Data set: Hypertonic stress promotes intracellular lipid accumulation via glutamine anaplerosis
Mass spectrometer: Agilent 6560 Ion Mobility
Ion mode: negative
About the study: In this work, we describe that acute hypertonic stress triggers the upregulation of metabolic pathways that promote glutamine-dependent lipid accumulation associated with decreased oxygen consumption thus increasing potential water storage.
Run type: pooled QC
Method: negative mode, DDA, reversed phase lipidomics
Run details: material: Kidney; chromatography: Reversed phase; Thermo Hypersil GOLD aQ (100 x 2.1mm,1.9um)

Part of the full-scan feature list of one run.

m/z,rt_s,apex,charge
1644.334,913,4.3e4,1
912.667,913,2.1e4,-
797.653,913,1.2e4,-
1618.316,914,1.9e4,1
831.660,915,1.1e6,1
1221.819,915,4.3e4,1
834.659,915,3.3e4,1
1175.814,915,1.3e4,1
899.647,916,2.5e4,1
883.690,916,1.1e4,1
842.671,918,1.7e4,-
808.622,918,1.6e4,1
1543.247,919,1.5e4,1
756.592,920,4.9e5,1
782.607,920,2.0e5,1
1569.266,920,2.3e4,1
824.583,920,1.2e4,1
1163.750,921,1.2e4,1
1404.210,922,1.1e4,1
692.621,923,1.2e6,1
646.615,923,2.1e4,1
165.019,923,1.4e4,-
666.605,924,1.1e6,1
620.599,924,2.5e4,1
1018.741,925,1.5e4,1
761.614,925,1.1e4,-
732.591,926,2.2e4,1
313.079,926,1.4e4,1
784.622,926,1.3e5,1
817.640,926,4.6e4,-
239.059,926,2.7e4,1
758.607,927,3.6e5,1
165.040,927,1.5e4,-
826.596,927,1.3e4,1
843.656,928,6.6e4,-
850.632,929,1.9e4,1
717.713,933,2.9e4,1
826.633,934,8.6e4,1
856.689,936,3.5e5,-
800.618,936,1.7e5,1
